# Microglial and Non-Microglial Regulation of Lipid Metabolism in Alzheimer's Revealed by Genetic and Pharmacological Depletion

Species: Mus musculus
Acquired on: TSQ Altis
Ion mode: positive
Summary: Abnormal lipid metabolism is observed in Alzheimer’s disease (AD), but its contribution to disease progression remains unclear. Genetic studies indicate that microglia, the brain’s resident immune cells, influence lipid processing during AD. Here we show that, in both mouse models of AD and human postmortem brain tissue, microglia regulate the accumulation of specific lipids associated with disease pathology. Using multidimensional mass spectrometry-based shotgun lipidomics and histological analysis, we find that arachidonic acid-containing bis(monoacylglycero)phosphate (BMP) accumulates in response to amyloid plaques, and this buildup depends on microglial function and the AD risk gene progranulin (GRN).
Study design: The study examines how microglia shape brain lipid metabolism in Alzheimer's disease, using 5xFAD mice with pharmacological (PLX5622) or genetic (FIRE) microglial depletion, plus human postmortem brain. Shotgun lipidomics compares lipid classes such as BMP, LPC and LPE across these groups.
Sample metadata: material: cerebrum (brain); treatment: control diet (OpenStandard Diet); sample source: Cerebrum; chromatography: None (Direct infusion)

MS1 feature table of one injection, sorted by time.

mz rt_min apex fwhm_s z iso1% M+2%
928.7 5.89 2.2e5 15 - - -
884.4 5.89 2.0e5 10 - - -
946.9 5.91 2.5e5 23 - - -
866.6 5.91 2.5e5 34 - - -
889.2 5.91 2.3e5 14 - - -
950.9 5.91 2.1e5 41 - - -
977.4 5.91 1.9e5 25 - - -
847.1 5.92 3.8e5 6 - - -
609.5 5.92 2.5e5 10 - - -
905.1 5.92 2.2e5 13 1 77 -
998.3 5.92 2.1e5 6 - - -
922.4 5.92 2.0e5 6 - - -
992.4 5.92 2.0e5 10 - - -
729.3 5.93 2.8e5 34 - - -
979.9 5.93 2.3e5 22 - - -
916.9 5.93 2.1e5 10 - - -
944.6 5.93 2.0e5 26 - - -
989.2 5.93 1.9e5 12 - - -
855.7 5.95 4.7e5 41 - - -
613.1 5.95 3.7e5 13 - - -
858.5 5.95 3.2e5 8 - - -
654.5 5.95 3.1e5 15 - - -
901.7 5.95 2.9e5 34 - - -
949.7 5.95 2.5e5 38 1 85 -
721.3 5.95 2.5e5 8 - - -
973.9 5.95 2.4e5 11 - - -
918.6 5.95 2.4e5 55 - - -
964.9 5.95 2.3e5 10 - - -
946.2 5.95 2.2e5 28 - - -
884.1 5.95 2.1e5 10 - - -
936.8 5.95 2.1e5 13 - - -
994.7 5.95 2.1e5 44 - - -
606.5 5.95 1.9e5 38 - - -
611.7 5.95 1.9e5 6 - - -
956.6 5.95 1.9e5 10 - - -
649.6 5.96 2.5e5 41 - - -
864.3 5.96 2.4e5 10 - - -
985.0 5.96 2.4e5 6 - - -
966.7 5.96 2.2e5 16 - - -
936.3 5.96 2.0e5 10 - - -
